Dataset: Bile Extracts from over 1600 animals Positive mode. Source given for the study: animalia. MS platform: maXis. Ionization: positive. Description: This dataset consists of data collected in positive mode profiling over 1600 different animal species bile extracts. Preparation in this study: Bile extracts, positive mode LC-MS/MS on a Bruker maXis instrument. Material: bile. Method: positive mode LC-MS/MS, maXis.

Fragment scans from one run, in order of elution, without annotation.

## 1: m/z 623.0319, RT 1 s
269.9359, 4
289.9416, 7
311.9480, 4
329.9591, 5
331.9531, 9
333.9484, 5
351.9612, 9
353.9575, 7
393.9690, 22
395.9651, 4
413.9732, 14
415.9708, 12
455.9870, 20
457.9806, 6
475.9934, 21
477.9893, 37
478.9939, 4
540.0063, 100
541.0076, 12
558.0175, 33
559.0189, 5
623.0313, 84

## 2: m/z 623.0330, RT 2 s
289.9413, 7
290.9276, 5
291.9420, 5
331.9536, 12
333.9489, 4
351.9591, 10
352.9451, 5
353.9517, 5
393.9718, 20
395.9660, 5
413.9756, 14
415.9720, 15
455.9865, 21
457.9821, 7
475.9947, 25
477.9898, 40
478.9873, 5
540.0056, 100
541.0106, 12
558.0200, 34
559.0201, 5
623.0308, 94

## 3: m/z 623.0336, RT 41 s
125.9904, 6
287.9469, 6
289.9427, 8
311.9514, 5
331.9516, 19
351.9682, 7
352.9415, 5
371.9697, 6
393.9706, 27
395.9610, 5
413.9724, 14
415.9747, 16
416.9569, 6
455.9861, 19
457.9812, 10
475.9888, 15
477.9866, 44
540.0064, 100
541.0023, 12
558.0180, 32
559.0121, 6
623.0328, 93

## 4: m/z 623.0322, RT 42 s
125.9880, 5
245.9373, 4
269.9360, 6
287.9475, 5
289.9407, 7
291.9403, 8
331.9516, 13
351.9581, 9
352.9564, 5
373.9648, 5
393.9698, 23
395.9551, 5
413.9779, 17
415.9707, 13
455.9866, 19
457.9702, 6
475.9908, 25
477.9891, 43
540.0059, 100
541.0041, 13
558.0208, 33
623.0335, 77

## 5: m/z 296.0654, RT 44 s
97.0282, 19
98.0642, 11
104.1056, 10
109.0642, 10
120.0784, 16
132.1011, 9
139.0616, 9
143.0605, 22
144.0982, 9
161.0689, 20
166.0592, 9
166.0780, 13
168.1010, 8
178.0696, 10
210.1139, 10
212.1263, 19
218.0761, 9
230.1373, 100
231.1118, 10
231.1476, 11
258.1352, 40
276.1396, 26

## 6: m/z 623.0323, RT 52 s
287.9451, 4
289.9429, 5
291.9335, 4
331.9555, 14
333.9475, 4
351.9616, 9
353.9531, 6
393.9709, 21
395.9694, 4
413.9802, 16
415.9711, 14
416.9603, 4
455.9907, 18
457.9875, 5
475.9905, 23
477.9898, 40
478.9780, 5
540.0065, 100
541.0154, 9
558.0164, 31
559.0192, 4
623.0328, 89

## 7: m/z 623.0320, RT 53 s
289.9418, 7
291.9402, 5
292.9275, 6
329.9569, 5
331.9529, 11
333.9521, 5
351.9604, 9
353.9555, 5
373.9595, 5
393.9712, 24
395.9658, 5
413.9731, 13
415.9723, 15
455.9861, 23
457.9836, 7
475.9915, 22
477.9900, 37
478.9814, 5
540.0070, 100
541.0043, 12
558.0190, 35
623.0331, 88

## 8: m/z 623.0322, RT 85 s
269.9346, 5
287.9489, 6
289.9436, 8
290.9290, 5
291.9389, 6
329.9564, 5
331.9535, 14
351.9614, 9
353.9510, 6
391.9715, 5
393.9693, 24
413.9753, 16
415.9736, 15
455.9875, 22
457.9834, 7
475.9907, 24
477.9887, 43
478.9788, 6
540.0056, 100
541.0065, 11
558.0159, 34
623.0307, 91

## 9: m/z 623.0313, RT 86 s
125.9913, 5
269.9357, 5
287.9450, 5
289.9423, 8
331.9515, 13
333.9456, 5
351.9579, 10
353.9533, 5
393.9702, 17
395.9690, 6
413.9771, 15
415.9709, 14
455.9862, 21
457.9771, 8
475.9934, 21
477.9890, 38
478.9858, 7
540.0052, 100
541.0109, 13
558.0169, 36
559.0222, 5
623.0333, 99

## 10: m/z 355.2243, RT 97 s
105.0279, 10
120.0814, 10
121.0799, 7
132.1049, 8
136.0733, 6
145.0678, 6
146.0573, 13
148.0409, 6
149.0209, 100
150.0256, 6
165.0603, 5
175.0831, 5
178.0721, 46
182.0818, 7
193.1033, 5
194.0396, 5
207.0279, 14
238.0893, 12
239.1064, 6
259.1035, 7
264.0625, 6
326.2432, 6

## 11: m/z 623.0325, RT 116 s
125.9918, 5
269.9395, 5
287.9466, 6
289.9438, 8
290.9272, 6
291.9381, 5
331.9541, 15
333.9495, 5
351.9594, 11
353.9543, 6
393.9688, 25
413.9743, 16
415.9720, 18
455.9859, 24
457.9791, 6
475.9924, 24
477.9888, 37
478.9893, 6
540.0055, 100
541.0084, 15
558.0162, 36
623.0310, 93

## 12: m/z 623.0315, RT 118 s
269.9388, 5
287.9485, 5
289.9407, 4
290.9274, 5
291.9386, 5
329.9522, 4
331.9533, 11
351.9588, 7
353.9498, 4
373.9608, 6
393.9713, 21
395.9666, 4
413.9782, 12
415.9729, 16
455.9881, 18
457.9843, 7
475.9929, 20
477.9895, 38
540.0067, 100
541.0074, 12
558.0145, 32
623.0329, 95

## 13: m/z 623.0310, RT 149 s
287.9456, 4
289.9416, 8
290.9277, 6
329.9586, 4
331.9541, 11
333.9523, 4
351.9552, 5
353.9558, 6
373.9706, 5
393.9699, 21
395.9633, 4
413.9741, 13
415.9685, 12
455.9869, 22
457.9723, 5
475.9957, 21
477.9884, 36
478.9936, 4
540.0062, 93
541.0078, 9
558.0191, 29
623.0322, 100

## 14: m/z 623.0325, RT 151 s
204.9747, 4
269.9375, 4
287.9466, 4
289.9408, 6
329.9568, 5
331.9525, 12
351.9618, 7
353.9484, 4
393.9724, 22
395.9667, 5
413.9775, 13
415.9688, 11
416.9581, 5
455.9854, 20
457.9794, 6
475.9924, 18
477.9879, 35
478.9892, 6
540.0065, 100
541.0157, 10
558.0181, 34
623.0343, 87

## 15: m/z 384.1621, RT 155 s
103.0556, 5
113.0247, 6
121.0645, 100
131.0893, 5
133.0982, 8
136.0638, 7
138.0923, 21
141.0244, 8
163.0750, 9
175.1479, 9
178.0711, 6
191.1404, 12
192.0667, 11
192.0902, 21
208.1349, 57
209.0559, 5
209.1262, 9
219.1132, 5
221.0899, 11
252.1140, 8
253.1043, 5
327.0802, 7

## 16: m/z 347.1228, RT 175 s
138.0525, 30
164.0674, 22
166.0477, 44
182.0862, 34
198.0914, 26
213.0979, 21
215.0840, 18
226.0847, 78
227.0878, 52
240.1020, 36
241.0958, 100
242.0991, 36
255.1012, 22
256.0977, 26
259.1047, 35
268.0930, 32
269.0859, 46
283.1098, 25
287.0985, 58
301.1184, 56
319.1364, 34
347.1185, 67

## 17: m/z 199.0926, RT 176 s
110.0595, 9
120.0413, 6
128.0632, 5
130.0712, 8
132.0837, 12
138.0544, 100
139.0591, 15
141.1393, 6
145.0760, 7
151.0237, 6
155.0429, 6
155.9799, 8
156.0707, 6
159.0922, 6
166.0500, 10
182.1199, 7
197.1125, 6

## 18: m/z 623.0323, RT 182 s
269.9385, 4
289.9409, 7
290.9260, 5
311.9469, 5
329.9549, 5
331.9537, 13
351.9593, 8
353.9570, 6
373.9636, 4
393.9694, 19
413.9782, 11
415.9674, 14
455.9897, 20
457.9830, 8
475.9940, 26
477.9907, 40
478.9913, 5
539.9062, 6
540.0060, 100
541.0074, 12
558.0144, 28
623.0347, 89

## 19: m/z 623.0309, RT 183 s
125.9932, 6
287.9460, 6
289.9437, 7
290.9271, 6
291.9423, 6
331.9497, 11
333.9483, 5
351.9601, 11
393.9706, 23
413.9778, 18
415.9725, 17
416.9617, 5
455.9879, 19
457.9783, 6
475.9917, 23
477.9897, 41
478.9839, 5
540.0046, 100
541.0078, 13
558.0169, 36
559.0157, 5
623.0333, 90

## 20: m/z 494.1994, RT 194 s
149.0606, 7
150.0636, 3
184.0681, 4
318.1665, 100
319.1256, 4
319.1701, 16
494.1963, 14

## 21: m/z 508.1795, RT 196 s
151.0728, 3
173.0761, 3
199.0193, 6
209.1159, 3
232.1296, 28
233.1227, 4
233.1376, 5
285.0873, 3
297.1043, 4
332.1441, 100
333.1503, 17
333.2010, 4
334.1564, 4
408.1575, 7
409.1790, 3
508.1855, 16

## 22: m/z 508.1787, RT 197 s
107.0491, 6
109.0614, 6
133.0689, 6
157.1006, 6
173.0888, 6
184.0710, 7
189.1174, 7
207.0622, 5
208.0636, 9
232.1309, 50
233.1196, 5
237.1580, 6
239.0895, 5
243.1033, 7
311.1776, 5
322.2395, 5
332.1429, 100
333.1445, 24
333.2031, 11
340.2554, 25
341.2644, 6
408.1594, 11

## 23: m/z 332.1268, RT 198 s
133.0994, 5
153.0900, 10
163.0764, 8
166.0802, 7
175.9647, 5
176.0821, 100
177.0868, 9
178.0959, 8
182.1263, 14
196.1420, 21
197.1492, 5
204.1122, 8
218.1272, 19
219.1372, 94
220.0919, 5
220.1439, 29
235.0992, 7
240.0859, 11
255.1079, 18
283.1162, 8
286.1189, 7
300.1046, 44

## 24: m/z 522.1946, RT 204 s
246.1458, 31
247.1521, 4
346.1606, 100
347.1642, 14
348.1603, 3
422.1819, 6
491.2523, 7
522.1932, 11

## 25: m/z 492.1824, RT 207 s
216.1354, 21
217.1368, 4
316.1507, 100
317.1544, 20

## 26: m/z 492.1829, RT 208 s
216.1349, 18
283.0577, 7
300.0674, 4
315.0841, 27
316.0958, 13
316.1508, 100
317.1534, 27

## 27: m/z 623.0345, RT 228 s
269.9382, 4
287.9469, 4
289.9410, 7
329.9598, 5
331.9537, 11
333.9493, 4
351.9576, 9
353.9539, 6
373.9670, 5
391.9708, 4
393.9697, 20
413.9785, 15
415.9700, 16
455.9861, 21
457.9738, 7
475.9932, 24
477.9895, 40
478.9849, 5
540.0049, 99
541.0104, 14
558.0162, 32
623.0317, 100

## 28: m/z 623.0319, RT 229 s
125.9929, 5
289.9458, 7
290.9301, 4
291.9399, 4
329.9568, 5
331.9545, 10
351.9591, 7
353.9561, 5
373.9679, 5
393.9699, 21
395.9666, 5
413.9784, 14
415.9687, 15
455.9865, 18
457.9842, 6
475.9951, 19
477.9886, 36
478.9884, 5
540.0068, 98
541.0032, 11
558.0157, 33
623.0330, 100

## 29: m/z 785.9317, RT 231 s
319.2381, 3
337.2532, 20
338.2589, 7
395.2522, 5
413.2667, 5
462.2658, 100
463.2706, 32
464.2664, 8
480.2750, 31
481.2801, 11
498.2830, 18
499.2863, 7
502.2584, 4
516.2947, 7
520.2668, 14
521.2747, 4
538.2801, 59
539.2829, 20
540.2841, 6

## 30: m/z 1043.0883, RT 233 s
337.2455, 6
462.2664, 96
463.2719, 27
464.2664, 6
480.2765, 81
481.2785, 24
482.2781, 10
498.2870, 100
499.2892, 27
500.2896, 10
516.2980, 68
517.2975, 21
518.2971, 7
520.2665, 6
533.3236, 8
538.2802, 71
539.2854, 21
540.2843, 7
1031.5958, 66
1032.5973, 37
1033.6058, 21
1034.5956, 8

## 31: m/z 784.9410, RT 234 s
337.2531, 19
338.2602, 5
395.2612, 4
413.2627, 8
462.2649, 98
463.2678, 35
464.2693, 11
480.2774, 43
481.2769, 11
482.2810, 5
484.2477, 4
498.2873, 29
499.2858, 10
502.2506, 10
516.3007, 8
517.3066, 4
520.2663, 26
521.2699, 8
538.2795, 100
539.2857, 29
540.2433, 4
540.2885, 8

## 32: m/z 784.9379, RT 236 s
184.0698, 4
337.2514, 16
338.2539, 5
395.2531, 4
413.2639, 7
462.2672, 94
463.2699, 31
464.2633, 7
480.2761, 37
481.2784, 8
482.2732, 3
498.2887, 20
499.2907, 8
500.2923, 3
502.2544, 10
503.2601, 5
516.2968, 6
520.2713, 18
521.2769, 7
538.2789, 100
539.2855, 24
540.2745, 7

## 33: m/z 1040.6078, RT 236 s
337.2476, 6
462.2644, 74
463.2722, 27
464.2674, 16
465.2691, 6
480.2776, 82
481.2785, 25
482.2784, 10
498.2878, 100
499.2903, 29
500.2873, 14
501.2807, 6
516.2982, 61
517.3039, 19
518.2972, 8
533.3229, 7
538.2808, 68
539.2861, 21
1031.5913, 64
1032.5983, 41
1033.6029, 17
1034.6025, 6

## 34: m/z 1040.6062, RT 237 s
337.2520, 9
462.2660, 94
463.2715, 31
464.2708, 16
480.2766, 84
481.2786, 26
482.2805, 13
498.2868, 100
499.2923, 29
500.2870, 14
516.2974, 75
517.3007, 19
518.2966, 8
520.2751, 8
533.3167, 8
538.2014, 9
538.2796, 80
539.2863, 22
540.2850, 7
1031.5956, 69
1032.5974, 46
1033.6000, 20

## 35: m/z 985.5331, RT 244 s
276.1954, 8
294.2052, 100
295.2090, 18
470.2373, 25
471.2408, 6

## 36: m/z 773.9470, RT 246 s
337.2513, 16
338.2557, 4
462.2657, 100
463.2687, 28
464.2663, 8
480.2765, 46
481.2802, 14
482.2777, 4
498.2867, 28
499.2889, 8
516.2974, 11
517.3016, 3

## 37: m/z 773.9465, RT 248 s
337.2528, 24
338.2513, 6
385.3022, 7
403.3204, 8
462.1856, 9
462.2659, 100
463.2702, 35
464.2784, 90
465.2823, 29
466.2842, 11
474.2799, 5
480.2777, 44
481.2667, 17
482.2928, 16
483.2829, 9
498.2847, 27
499.2844, 7
500.3064, 4
516.2929, 7
517.3021, 5
522.2878, 11
538.2773, 8

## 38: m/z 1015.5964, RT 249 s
337.2526, 14
338.2544, 3
462.2661, 100
463.2697, 30
464.2802, 77
465.2835, 21
466.2815, 6
480.2762, 45
481.2788, 14
482.2879, 14
483.2917, 4
498.2874, 27
499.2892, 8
500.2931, 5
516.2963, 10
517.3014, 3
522.2847, 5

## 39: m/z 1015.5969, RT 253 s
337.2521, 10
338.2564, 3
339.2662, 4
462.2656, 79
463.2697, 26
464.2801, 100
465.2852, 30
466.2841, 9
480.2765, 34
481.2798, 11
482.2899, 24
483.2928, 7
498.2867, 21
499.2889, 6
500.3025, 20
501.3042, 6
504.2775, 4
516.2958, 8
522.2873, 9
523.2864, 4

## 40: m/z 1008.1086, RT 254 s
462.2667, 11
464.2811, 100
465.2853, 39
466.2792, 19
467.2851, 13
468.2863, 5
480.2723, 11
482.2920, 51
483.2945, 18
484.2926, 10
498.2859, 14
499.2932, 5
500.3025, 90
501.3074, 31
502.3019, 13
503.3017, 7
516.2986, 8
522.2839, 37
523.2902, 10
999.6009, 17
1000.6125, 10
1001.6037, 5

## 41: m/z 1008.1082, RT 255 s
462.2683, 11
464.2816, 100
465.2837, 34
466.2827, 19
467.2836, 13
468.2837, 5
480.2750, 8
482.2916, 51
483.2949, 16
484.2979, 9
498.2881, 12
500.3026, 96
501.3057, 33
502.3046, 18
503.3066, 7
504.2878, 5
516.2992, 8
522.2852, 39
523.2884, 9
524.2884, 5
999.6038, 17
1000.6055, 9

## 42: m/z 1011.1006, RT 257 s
462.2649, 27
464.2815, 100
465.2845, 30
466.2828, 9
480.2756, 26
481.2812, 4
482.2931, 54
483.2982, 14
484.2962, 4
498.2873, 29
499.2909, 4
500.3020, 92
501.3069, 30
502.3035, 9
504.2775, 4
516.2967, 14
522.2856, 44
523.2904, 16
524.2824, 4
999.6035, 15
1000.6069, 7
1001.6027, 5

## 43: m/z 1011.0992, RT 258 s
462.2677, 28
463.2696, 5
464.2822, 100
465.2852, 28
466.2844, 9
480.2773, 22
481.2792, 4
482.2927, 54
483.2963, 15
484.2992, 4
498.2856, 23
499.2939, 4
500.3032, 97
501.3074, 26
502.3037, 8
516.2987, 12
522.2852, 51
523.2891, 14
524.2859, 4
999.6073, 15
1000.6091, 9
1001.6097, 5

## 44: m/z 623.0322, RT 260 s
287.9471, 5
289.9430, 8
290.9275, 4
329.9593, 4
331.9521, 12
351.9587, 8
353.9567, 5
373.9609, 4
391.9716, 4
393.9696, 23
395.9677, 4
413.9755, 14
415.9720, 14
455.9854, 21
457.9791, 6
475.9910, 20
477.9882, 39
478.9805, 5
540.0064, 100
541.0106, 12
558.0172, 35
623.0323, 94

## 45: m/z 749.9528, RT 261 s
339.2675, 5
464.2809, 100
465.2854, 29
466.2832, 10
482.2914, 18
483.2950, 5
500.3035, 17
501.3048, 5

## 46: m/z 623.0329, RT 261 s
269.9366, 5
287.9468, 5
289.9440, 7
290.9280, 6
329.9566, 7
331.9517, 12
351.9619, 11
353.9556, 5
373.9643, 6
393.9688, 21
413.9768, 14
415.9713, 16
455.9861, 22
457.9843, 7
475.9932, 24
477.9879, 38
478.9869, 5
540.0055, 100
541.0107, 12
558.0157, 34
559.0200, 4
623.0317, 96

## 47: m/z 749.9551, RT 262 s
339.2653, 4
464.2816, 100
465.2850, 29
466.2827, 9
482.2902, 19
483.2952, 6
500.3009, 16
501.3026, 4

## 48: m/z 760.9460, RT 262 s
184.0726, 35
339.2654, 6
397.2727, 6
462.2685, 11
463.2724, 3
464.2812, 100
465.2839, 32
466.2851, 9
482.2922, 14
483.2932, 7
486.2604, 8
500.2968, 14
501.2974, 5
504.2733, 20
505.2754, 6
506.2780, 3
522.2845, 62
523.2883, 18
524.2886, 6
758.5656, 3

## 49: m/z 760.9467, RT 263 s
184.0726, 37
339.2664, 6
397.2719, 6
462.2661, 7
464.2817, 100
465.2848, 29
466.2799, 8
482.2944, 19
483.2952, 4
486.2697, 7
500.3006, 16
501.3019, 3
504.2785, 19
505.2812, 6
522.2839, 59
523.2889, 17
524.2875, 5

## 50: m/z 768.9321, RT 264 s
339.2704, 6
464.2832, 100
465.2806, 29
466.2848, 10
482.2941, 15
483.2964, 5
500.3029, 9
501.3123, 3
502.2209, 6
504.2747, 4
522.2482, 5
522.2798, 7
538.2732, 6
544.2756, 3

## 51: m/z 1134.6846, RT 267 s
339.2679, 4
464.2819, 100
465.2859, 30
466.2883, 7
482.2928, 22
483.2854, 5
500.3040, 19
501.3115, 5

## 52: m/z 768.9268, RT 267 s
339.2641, 5
462.2716, 5
464.2813, 100
465.2853, 32
466.2832, 9
482.2897, 13
483.2944, 6
500.3051, 8
502.2032, 4
502.2308, 4
504.2770, 4
522.2796, 8
538.2754, 6

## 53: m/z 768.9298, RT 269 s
339.2699, 7
462.2672, 5
464.2812, 100
465.2349, 7
465.2866, 34
466.2835, 7
482.2932, 15
483.2816, 5
500.2993, 10
522.2867, 11
523.2961, 4
538.2845, 8

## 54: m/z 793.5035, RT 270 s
121.0640, 4
191.1421, 10
208.1701, 11
276.1931, 5
294.2048, 100
295.2084, 16

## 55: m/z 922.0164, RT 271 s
148.1018, 1
178.1102, 1
208.0635, 1
224.1481, 1
294.1991, 1
317.1141, 1
330.1929, 1
339.2698, 1
389.2390, 1
464.2819, 22
465.2898, 5
466.2265, 1
466.2890, 2
482.2313, 1
482.3041, 3
483.2665, 1
500.2627, 1
500.3040, 2
565.9658, 1
566.9709, 1
790.0078, 2
922.0135, 100

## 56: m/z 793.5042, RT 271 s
121.0644, 6
191.1422, 8
208.1685, 13
276.1944, 4
294.2039, 100
295.2080, 18
296.2079, 3
464.2794, 9

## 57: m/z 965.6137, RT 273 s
319.2406, 3
337.2508, 17
338.2547, 5
339.2651, 3
412.2827, 100
413.2862, 29
414.2902, 4
430.2930, 71
431.2968, 20
432.3002, 3
448.3036, 26
449.3066, 8
464.2811, 78
465.2843, 23
466.3123, 31
467.3168, 9
482.2909, 15
483.2949, 5
500.3026, 14
501.3059, 4

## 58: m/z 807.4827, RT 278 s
100.0392, 9
121.0629, 8
135.0790, 4
149.0951, 5
184.0711, 7
191.1419, 12
208.1736, 4
290.1739, 52
291.1784, 10
308.1843, 100
309.1869, 18
339.2670, 5
464.2845, 32
465.2879, 9
466.2863, 4

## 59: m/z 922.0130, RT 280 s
126.0206, 1
201.1657, 1
321.2555, 1
337.2558, 2
339.2631, 2
374.1971, 1
383.2549, 1
412.2806, 2
421.2238, 1
462.2466, 2
464.2195, 3
464.2817, 16
465.2819, 6
466.2813, 2
480.2758, 2
482.2970, 2
483.2749, 1
500.2836, 1
501.2663, 1
522.2868, 2
789.9876, 3
922.0110, 100

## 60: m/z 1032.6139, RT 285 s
462.2695, 4
464.2814, 100
465.2845, 31
466.2774, 7
482.2916, 24
483.2967, 7
500.3025, 32
501.3063, 8
522.2856, 4

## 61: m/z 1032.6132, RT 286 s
462.2664, 5
464.2815, 100
465.2858, 32
466.2807, 10
482.2914, 29
483.2947, 8
500.3037, 27
501.3034, 8

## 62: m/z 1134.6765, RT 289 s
462.2710, 4
464.2819, 100
465.2865, 30
466.2867, 10
482.2900, 22
483.2970, 7
500.3033, 17
501.3051, 5

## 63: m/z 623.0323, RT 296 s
125.9916, 4
130.0854, 9
203.1435, 4
287.9469, 5
289.9464, 7
331.9493, 11
351.9627, 9
391.9749, 4
393.9704, 16
413.9747, 15
415.9729, 13
455.9885, 21
457.9803, 8
475.9906, 19
477.9876, 39
478.9901, 4
539.8690, 4
540.0057, 100
541.0110, 15
558.0182, 33
559.0197, 4
623.0313, 97
